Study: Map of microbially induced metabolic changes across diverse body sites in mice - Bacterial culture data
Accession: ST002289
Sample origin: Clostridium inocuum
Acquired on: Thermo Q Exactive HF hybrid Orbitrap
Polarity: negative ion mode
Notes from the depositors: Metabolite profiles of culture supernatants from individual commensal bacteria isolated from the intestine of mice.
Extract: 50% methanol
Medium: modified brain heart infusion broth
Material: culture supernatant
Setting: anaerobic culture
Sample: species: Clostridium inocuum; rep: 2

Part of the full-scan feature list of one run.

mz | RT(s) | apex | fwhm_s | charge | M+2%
304.046 | 238 | 2.1e4 | 6 | - | -
148.979 | 238 | 1.6e4 | 72 | - | -
128.071 | 238 | 1.6e4 | 6 | - | -
186.953 | 238 | 1.1e4 | 19 | - | -
113.035 | 239 | 5.5e4 | 8 | - | -
184.072 | 239 | 4.0e4 | 8 | - | -
260.020 | 239 | 2.1e4 | 8 | - | -
277.103 | 239 | 1.7e4 | 9 | - | -
316.897 | 239 | 1.6e4 | 7 | - | -
229.118 | 239 | 1.4e4 | 17 | - | -
352.873 | 239 | 1.4e4 | 6 | - | -
89.040 | 240 | 9.1e4 | 5 | - | -
265.147 | 240 | 8.5e4 | 3 | 1 | -
157.872 | 240 | 3.6e4 | 16 | - | -
238.032 | 240 | 3.6e4 | 7 | - | -
178.920 | 240 | 2.5e4 | 53 | - | -
159.869 | 240 | 1.5e4 | 10 | - | -
172.946 | 240 | 1.5e4 | 69 | - | -
264.086 | 240 | 1.3e4 | 7 | - | -
182.081 | 240 | 1.3e4 | 8 | - | -
354.870 | 240 | 1.2e4 | 7 | - | -
292.081 | 240 | 3.9e4 | 5 | 1 | -
143.045 | 240 | 2.4e4 | 8 | - | -
278.979 | 240 | 2.3e4 | 27 | - | -
89.019 | 240 | 1.5e4 | 8 | - | -
334.103 | 240 | 1.2e4 | 8 | - | -
146.045 | 241 | 8.5e4 | 7 | - | -
89.040 | 241 | 5.8e4 | 3 | - | -
184.061 | 241 | 2.9e4 | 7 | - | -
247.107 | 241 | 1.6e4 | 8 | - | -
226.799 | 241 | 1.3e4 | 11 | - | -
61.988 | 242 | 9.5e4 | 31 | - | -
318.736 | 242 | 6.1e4 | 13 | - | -
132.867 | 242 | 5.1e4 | 8 | - | -
195.811 | 242 | 3.5e4 | 14 | - | -
134.865 | 242 | 1.9e4 | 8 | - | -
102.056 | 242 | 1.5e4 | 6 | - | -
89.019 | 242 | 1.4e4 | 8 | - | -
145.061 | 242 | 1.3e4 | 6 | - | -
89.031 | 242 | 1.3e4 | 8 | - | -
90.028 | 242 | 1.1e4 | 6 | - | -
295.092 | 242 | 1.1e5 | 6 | 1 | -
89.009 | 242 | 9.1e4 | 8 | - | -
224.802 | 242 | 7.5e4 | 8 | - | -
241.972 | 242 | 7.0e4 | 10 | - | -
312.191 | 242 | 6.6e4 | 8 | 1 | -
146.982 | 242 | 5.6e4 | 62 | - | -
339.118 | 242 | 4.2e4 | 8 | - | -
245.965 | 242 | 3.8e4 | 10 | - | -
173.962 | 242 | 3.6e4 | 10 | - | -
134.864 | 242 | 2.7e4 | 8 | - | -
213.888 | 242 | 2.5e4 | 9 | - | -
226.801 | 242 | 2.3e4 | 9 | - | -
145.931 | 242 | 2.2e4 | 14 | - | -
219.076 | 242 | 2.1e4 | 8 | - | -
118.924 | 242 | 2.0e4 | 15 | - | -
244.849 | 242 | 1.9e4 | 6 | - | -
248.059 | 242 | 1.9e4 | 6 | - | -
165.030 | 242 | 1.9e4 | 9 | - | -
246.846 | 242 | 1.8e4 | 6 | - | -
255.821 | 242 | 1.7e4 | 12 | - | -
101.924 | 242 | 1.4e4 | 10 | - | -
285.063 | 242 | 1.4e4 | 8 | - | -
347.090 | 242 | 1.3e4 | 8 | - | -
89.017 | 242 | 1.2e4 | 8 | - | -
157.050 | 242 | 1.1e4 | 9 | - | -
387.164 | 243 | 5.7e4 | 8 | 1 | -
257.113 | 243 | 5.2e4 | 6 | 1 | -
232.931 | 243 | 4.8e4 | 69 | - | -
183.040 | 243 | 3.9e4 | 6 | - | -
193.815 | 243 | 3.3e4 | 16 | - | -
157.870 | 243 | 2.5e4 | 32 | - | -
364.150 | 243 | 2.4e4 | 6 | - | -
292.093 | 243 | 1.9e4 | 6 | - | -
89.030 | 243 | 1.9e4 | 10 | - | -
310.095 | 243 | 1.8e4 | 7 | - | -
199.977 | 243 | 1.8e4 | 11 | - | -
352.150 | 243 | 1.8e4 | 11 | - | -
320.124 | 243 | 1.6e4 | 6 | - | -
328.063 | 243 | 1.4e4 | 6 | - | -
315.975 | 243 | 1.3e4 | 10 | - | -
319.089 | 243 | 1.3e4 | 4 | - | -
323.048 | 243 | 1.2e4 | 6 | - | -
175.957 | 243 | 1.1e4 | 8 | - | -
297.108 | 243 | 1.1e4 | 6 | - | -
284.037 | 243 | 1.1e4 | 6 | - | -
244.081 | 244 | 3.1e4 | 6 | - | -
139.051 | 244 | 1.1e4 | 6 | - | -
89.008 | 244 | 7.8e4 | 10 | - | -
249.807 | 244 | 6.3e4 | 8 | - | -
157.872 | 245 | 3.8e4 | 12 | - | -
107.025 | 245 | 3.4e4 | 8 | - | -
89.031 | 245 | 1.4e4 | 8 | - | -
89.040 | 246 | 8.5e4 | 10 | - | -
314.134 | 246 | 2.8e4 | 8 | - | -
266.825 | 246 | 2.2e4 | 4 | - | -
287.745 | 246 | 2.0e4 | 15 | - | -
121.051 | 246 | 1.8e4 | 3 | - | -
217.029 | 246 | 1.7e4 | 25 | - | -
355.123 | 246 | 1.3e4 | 17 | - | -
222.810 | 247 | 7.5e4 | 6 | - | -
215.032 | 247 | 5.1e4 | 38 | - | -
321.063 | 247 | 4.2e4 | 7 | 1 | -
201.087 | 247 | 3.3e4 | 15 | - | -
215.066 | 247 | 2.6e4 | 8 | - | -
289.742 | 247 | 1.8e4 | 15 | - | -
188.056 | 247 | 1.7e4 | 8 | - | -
380.712 | 247 | 1.4e4 | 12 | - | -
309.173 | 247 | 1.3e4 | 9 | - | -
212.055 | 247 | 1.2e4 | 9 | - | -
89.008 | 247 | 6.0e4 | 5 | - | -
212.038 | 247 | 5.6e4 | 6 | - | -
205.034 | 247 | 4.4e4 | 7 | - | -
295.066 | 247 | 1.4e4 | 7 | - | -
214.928 | 247 | 1.3e4 | 7 | - | -
258.953 | 247 | 1.2e4 | 6 | - | -
231.013 | 247 | 1.2e4 | 4 | - | -
227.016 | 248 | 5.7e4 | 7 | - | -
182.990 | 248 | 5.6e4 | 7 | - | -
198.022 | 248 | 1.8e4 | 6 | - | -
200.019 | 248 | 1.4e4 | 7 | - | -
136.985 | 249 | 2.7e4 | 7 | - | -
222.076 | 249 | 8.2e4 | 5 | 1 | -
311.097 | 249 | 4.2e4 | 17 | - | -
242.854 | 249 | 2.7e4 | 14 | - | -
293.178 | 249 | 2.6e4 | 8 | - | -
168.066 | 249 | 2.0e4 | 8 | - | -
127.003 | 249 | 1.6e4 | 8 | - | -
145.991 | 249 | 1.4e4 | 6 | - | -
260.933 | 249 | 1.2e4 | 8 | - | -
172.961 | 249 | 1.1e4 | 8 | - | -
180.875 | 250 | 7.2e4 | 15 | 1 | 39
197.092 | 250 | 3.9e4 | 5 | - | -
299.113 | 250 | 3.7e4 | 7 | - | -
141.019 | 250 | 1.1e4 | 11 | - | -
82.954 | 251 | 7.5e4 | 8 | - | -
213.087 | 251 | 5.6e4 | 6 | 1 | -
208.850 | 251 | 1.3e4 | 6 | - | -
345.119 | 251 | 1.2e4 | 7 | - | -
273.108 | 251 | 1.1e4 | 13 | - | -
265.147 | 251 | 4.9e4 | 7 | 1 | -
328.186 | 251 | 4.7e4 | 6 | 1 | -
185.844 | 251 | 2.5e4 | 15 | - | -
84.951 | 251 | 2.0e4 | 8 | - | -
258.923 | 251 | 1.7e4 | 15 | - | -
265.831 | 251 | 1.5e4 | 3 | - | -
215.103 | 251 | 1.5e4 | 8 | - | -
148.043 | 252 | 9.4e4 | 5 | - | -
314.113 | 252 | 4.7e4 | 6 | - | -
412.171 | 252 | 3.9e4 | 8 | 1 | -
253.043 | 252 | 3.5e4 | 8 | - | -
214.934 | 252 | 2.7e4 | 13 | - | -
151.060 | 252 | 2.3e4 | 10 | - | -
138.055 | 252 | 1.6e4 | 6 | - | -
284.980 | 252 | 1.3e4 | 8 | - | -
198.076 | 252 | 1.3e4 | 8 | - | -
365.118 | 252 | 1.3e4 | 8 | - | -
207.038 | 252 | 1.2e4 | 8 | - | -
270.072 | 252 | 1.1e4 | 7 | - | -
191.049 | 253 | 1.0e5 | 5 | - | -
158.900 | 253 | 7.1e4 | 13 | - | -
141.066 | 253 | 4.6e4 | 6 | - | -
114.934 | 253 | 3.5e4 | 105 | - | -
201.926 | 253 | 2.3e4 | 10 | - | -
206.048 | 253 | 1.5e4 | 6 | - | -
200.880 | 253 | 1.4e4 | 8 | - | -
292.054 | 253 | 1.2e4 | 8 | - | -
155.906 | 253 | 3.2e4 | 13 | - | -
268.821 | 253 | 2.7e4 | 7 | - | -
208.851 | 253 | 2.0e4 | 5 | - | -
121.913 | 253 | 1.9e4 | 12 | - | -
179.879 | 253 | 1.3e4 | 13 | - | -
411.223 | 253 | 1.2e4 | 8 | - | -
271.901 | 253 | 1.1e4 | 8 | - | -
206.854 | 254 | 7.1e4 | 8 | - | -
229.860 | 254 | 3.8e4 | 7 | - | -
341.063 | 254 | 3.6e4 | 7 | - | -
203.905 | 254 | 3.2e4 | 8 | - | -
285.839 | 254 | 2.6e4 | 6 | - | -
239.827 | 254 | 2.6e4 | 10 | - | -
169.989 | 254 | 2.3e4 | 9 | - | -
291.097 | 254 | 2.2e4 | 6 | - | -
259.900 | 254 | 2.0e4 | 9 | - | -
245.815 | 254 | 1.4e4 | 8 | - | -
364.069 | 254 | 1.4e4 | 6 | - | -
97.968 | 254 | 1.3e4 | 10 | - | -
201.876 | 254 | 1.0e4 | 8 | - | -
287.087 | 255 | 7.5e4 | 6 | 1 | -
262.833 | 255 | 4.4e4 | 6 | - | -
208.060 | 255 | 4.1e4 | 8 | - | -
301.103 | 255 | 3.6e4 | 6 | - | -
245.817 | 255 | 3.4e4 | 11 | - | -
201.051 | 255 | 3.2e4 | 8 | - | -
343.081 | 255 | 2.4e4 | 8 | - | -
313.868 | 255 | 2.1e4 | 8 | - | -
274.857 | 255 | 1.8e4 | 8 | - | -
183.885 | 255 | 1.5e4 | 8 | - | -
288.836 | 255 | 1.2e4 | 6 | - | -
305.086 | 256 | 9.7e4 | 7 | 1 | -
395.118 | 256 | 6.3e4 | 7 | 1 | -
390.102 | 256 | 4.8e4 | 7 | 1 | -
183.847 | 256 | 4.7e4 | 12 | - | -
213.123 | 256 | 3.2e4 | 9 | - | -
290.862 | 256 | 3.1e4 | 12 | - | -
197.066 | 256 | 1.7e4 | 9 | - | -
57.967 | 256 | 1.7e4 | 9 | - | -
343.060 | 256 | 1.2e4 | 7 | - | -
297.934 | 256 | 1.2e4 | 16 | - | -
301.833 | 256 | 1.1e4 | 10 | - | -
260.113 | 256 | 1.1e4 | 7 | - | -
88.040 | 256 | 7.6e4 | 6 | - | -
131.046 | 256 | 4.3e4 | 6 | - | -
275.102 | 256 | 3.7e4 | 5 | - | -
236.894 | 256 | 2.1e4 | 19 | - | -
89.040 | 257 | 5.3e4 | 4 | - | -
374.129 | 257 | 3.2e4 | 53 | - | -
95.050 | 257 | 1.2e4 | 5 | - | -
183.029 | 257 | 1.1e4 | 6 | - | -
194.045 | 257 | 1.1e4 | 4 | - | -
116.920 | 258 | 7.9e4 | 26 | - | -
89.008 | 258 | 5.5e4 | 4 | - | -
216.821 | 258 | 2.2e4 | 20 | - | -
176.874 | 258 | 2.2e4 | 32 | - | -
139.039 | 258 | 1.7e4 | 6 | - | -
108.935 | 258 | 1.7e4 | 57 | - | -
278.827 | 258 | 1.6e4 | 21 | - | -
168.989 | 258 | 3.7e4 | 4 | - | -
202.071 | 258 | 2.6e4 | 7 | - | -
212.978 | 258 | 2.5e4 | 4 | - | -
89.040 | 259 | 4.7e4 | 3 | - | -
267.856 | 259 | 3.5e4 | 23 | - | -
461.107 | 259 | 1.9e4 | 6 | - | -
245.077 | 259 | 1.7e4 | 7 | - | -
197.042 | 259 | 1.2e4 | 9 | - | -
89.009 | 260 | 6.1e4 | 4 | - | -
198.087 | 260 | 6.0e4 | 7 | - | -
214.071 | 260 | 4.0e4 | 6 | - | -
269.853 | 260 | 2.4e4 | 21 | - | -
157.871 | 261 | 4.5e4 | 6 | - | -
249.807 | 261 | 3.6e4 | 14 | - | -
237.039 | 261 | 1.4e4 | 6 | - | -
291.053 | 261 | 1.2e4 | 6 | - | -
89.040 | 262 | 5.9e4 | 8 | - | -
284.113 | 262 | 1.1e4 | 6 | - | -
300.097 | 263 | 7.6e4 | 6 | - | -
425.239 | 263 | 7.0e4 | 7 | 1 | -
297.069 | 263 | 6.7e4 | 7 | 1 | -
259.129 | 263 | 2.8e4 | 8 | - | -
329.006 | 263 | 2.5e4 | 8 | - | -
170.045 | 263 | 2.0e4 | 28 | - | -
157.967 | 263 | 1.7e4 | 24 | - | -
139.003 | 263 | 1.6e4 | 7 | - | -
314.098 | 263 | 7.9e4 | 7 | 1 | -
298.128 | 263 | 5.6e4 | 5 | 1 | -
146.045 | 263 | 5.5e4 | 12 | - | -
459.171 | 263 | 3.8e4 | 5 | 1 | -
341.095 | 263 | 3.3e4 | 7 | - | -
336.080 | 263 | 2.8e4 | 7 | - | -
262.038 | 263 | 2.5e4 | 7 | - | -
265.058 | 263 | 1.8e4 | 8 | - | -
200.055 | 263 | 1.7e4 | 6 | - | -
287.040 | 263 | 1.5e4 | 6 | - | -
514.187 | 263 | 1.3e4 | 8 | - | -
230.079 | 263 | 1.2e4 | 6 | - | -
114.055 | 265 | 1.0e5 | 6 | - | -
291.957 | 265 | 2.9e4 | 6 | - | -
299.030 | 265 | 1.7e4 | 6 | - | -
346.976 | 265 | 1.6e4 | 5 | - | -
282.154 | 265 | 1.6e4 | 16 | - | -
219.043 | 265 | 1.5e4 | 6 | - | -
144.943 | 265 | 1.3e4 | 30 | - | -
422.122 | 265 | 1.2e4 | 4 | - | -
243.061 | 266 | 1.0e5 | 7 | 1 | -
316.897 | 266 | 9.3e4 | 5 | - | -
220.047 | 266 | 5.9e4 | 6 | - | -
318.894 | 266 | 5.6e4 | 5 | - | -
247.044 | 266 | 3.7e4 | 6 | - | -
238.128 | 266 | 3.6e4 | 17 | 1 | -
260.020 | 266 | 3.3e4 | 6 | - | -
162.982 | 266 | 2.7e4 | 10 | - | -
226.082 | 266 | 2.3e4 | 6 | - | -
352.873 | 266 | 2.2e4 | 4 | - | -
304.046 | 266 | 1.9e4 | 4 | - | -
354.870 | 266 | 1.8e4 | 6 | - | -
365.120 | 266 | 1.4e4 | 5 | - | -
277.049 | 266 | 1.3e4 | 6 | - | -
359.144 | 266 | 1.3e4 | 6 | - | -
271.005 | 266 | 1.3e4 | 6 | - | -
274.955 | 266 | 1.2e4 | 4 | - | -
328.071 | 266 | 1.2e4 | 3 | - | -
196.978 | 266 | 1.2e4 | 19 | - | -
238.952 | 266 | 1.1e4 | 22 | - | -
225.062 | 267 | 1.0e5 | 6 | 1 | -
201.957 | 267 | 9.9e4 | 25 | 1 | -
171.007 | 267 | 5.5e4 | 6 | - | -
89.009 | 267 | 4.6e4 | 6 | - | -
181.036 | 267 | 3.8e4 | 6 | - | -
234.955 | 267 | 3.2e4 | 6 | - | -
284.957 | 267 | 1.6e4 | 18 | - | -
157.012 | 267 | 1.3e4 | 3 | - | -
228.087 | 267 | 1.3e4 | 4 | - | -
339.903 | 267 | 1.2e4 | 3 | - | -
227.139 | 267 | 1.2e4 | 6 | - | -
192.989 | 267 | 1.2e4 | 5 | - | -
277.072 | 267 | 1.1e4 | 8 | - | -
158.045 | 268 | 4.8e4 | 6 | - | -
115.020 | 268 | 4.8e4 | 21 | - | -
222.810 | 268 | 3.6e4 | 4 | - | -
190.071 | 268 | 2.0e4 | 7 | - | -
173.004 | 268 | 1.6e4 | 6 | - | -
283.129 | 268 | 1.5e4 | 6 | - | -
173.925 | 268 | 1.3e4 | 25 | - | -
284.098 | 268 | 1.3e4 | 27 | - | -
326.171 | 268 | 1.2e4 | 6 | - | -
244.129 | 268 | 1.1e4 | 5 | - | -
410.051 | 268 | 1.1e4 | 12 | - | -
361.114 | 269 | 2.0e4 | 6 | - | -
332.099 | 269 | 1.4e4 | 16 | - | -
159.029 | 270 | 8.9e4 | 6 | 1 | 11
144.030 | 270 | 7.3e4 | 6 | - | -
89.008 | 270 | 4.8e4 | 6 | - | -
322.103 | 270 | 3.3e4 | 6 | 1 | -
366.129 | 270 | 1.7e4 | 6 | - | -
312.074 | 270 | 1.4e4 | 6 | - | -
199.108 | 270 | 3.1e4 | 8 | - | -
230.081 | 270 | 1.8e4 | 6 | - | -
180.899 | 270 | 1.5e4 | 24 | - | -
331.092 | 270 | 1.4e4 | 4 | - | -
117.928 | 271 | 8.3e4 | 66 | - | -
185.949 | 271 | 4.5e4 | 28 | - | -
206.996 | 271 | 2.4e4 | 6 | - | -
250.071 | 271 | 1.2e4 | 4 | - | -
74.962 | 271 | 1.2e4 | 10 | - | -
191.928 | 271 | 1.1e4 | 18 | - | -
84.990 | 272 | 6.5e4 | 23 | - | -
157.871 | 272 | 3.8e4 | 13 | - | -
245.946 | 272 | 1.4e4 | 23 | - | -
195.106 | 272 | 1.2e4 | 15 | - | -
144.959 | 273 | 3.6e4 | 50 | - | -
102.956 | 273 | 2.2e4 | 30 | - | -
298.139 | 273 | 2.0e4 | 11 | - | -
141.959 | 273 | 1.1e4 | 26 | - | -
222.810 | 273 | 5.8e4 | 7 | - | -
369.114 | 273 | 3.5e4 | 32 | 1 | -
235.925 | 273 | 3.2e4 | 50 | - | -
331.107 | 273 | 2.7e4 | 25 | - | -
183.027 | 273 | 2.1e4 | 8 | - | -
416.166 | 273 | 2.1e4 | 5 | - | -
331.103 | 273 | 1.8e4 | 13 | - | -
443.190 | 273 | 1.7e4 | 11 | - | -
151.996 | 273 | 1.1e4 | 25 | - | -
299.098 | 273 | 1.1e4 | 6 | - | -
219.076 | 273 | 1.1e4 | 6 | - | -
128.959 | 274 | 5.1e4 | 48 | - | -
339.198 | 274 | 4.3e4 | 11 | 1 | -
225.060 | 274 | 3.9e4 | 11 | - | -
157.036 | 274 | 3.6e4 | 5 | - | -
89.040 | 274 | 3.5e4 | 3 | - | -
249.807 | 274 | 2.8e4 | 3 | - | -
188.932 | 274 | 1.8e4 | 25 | - | -
385.171 | 274 | 1.3e4 | 5 | - | -
299.918 | 274 | 1.1e4 | 40 | - | -
102.948 | 275 | 4.7e4 | 27 | - | -
89.009 | 275 | 4.7e4 | 6 | - | -
151.060 | 275 | 4.3e4 | 7 | - | -
326.186 | 275 | 1.7e4 | 11 | - | -
228.087 | 275 | 1.7e4 | 5 | - | -
332.099 | 275 | 1.7e4 | 8 | - | -
298.176 | 275 | 1.3e4 | 4 | - | -
345.129 | 275 | 1.3e4 | 7 | - | -
398.090 | 275 | 1.3e4 | 11 | - | -
173.056 | 275 | 1.0e5 | 5 | 1 | -
246.846 | 275 | 5.3e4 | 11 | - | -
174.001 | 275 | 3.4e4 | 5 | - | -
255.821 | 275 | 2.8e4 | 8 | - | -
257.818 | 275 | 2.7e4 | 8 | - | -
97.931 | 275 | 2.4e4 | 24 | - | -
213.888 | 275 | 2.3e4 | 21 | - | -
192.928 | 275 | 1.9e4 | 12 | - | -
143.045 | 275 | 1.8e4 | 6 | - | -
207.918 | 275 | 1.7e4 | 5 | - | -
215.885 | 275 | 1.6e4 | 21 | - | -
304.114 | 275 | 1.5e4 | 7 | - | -
376.113 | 275 | 1.4e4 | 5 | - | -
430.028 | 275 | 1.4e4 | 41 | - | -
302.087 | 275 | 1.3e4 | 4 | - | -
258.914 | 275 | 1.2e4 | 21 | - | -
201.801 | 276 | 6.1e4 | 11 | - | -
244.849 | 276 | 5.8e4 | 12 | - | -
100.926 | 276 | 4.8e4 | 26 | - | -
101.980 | 276 | 3.5e4 | 6 | - | -
261.087 | 276 | 3.3e4 | 4 | - | -
160.841 | 276 | 3.1e4 | 55 | - | -
134.865 | 276 | 1.8e4 | 9 | - | -
248.843 | 276 | 1.6e4 | 11 | - | -
129.975 | 276 | 1.5e4 | 6 | - | -
197.066 | 276 | 1.4e4 | 8 | - | -
89.019 | 276 | 1.0e4 | 21 | - | -
146.965 | 277 | 5.0e4 | 4 | - | -
89.040 | 277 | 4.5e4 | 4 | - | -
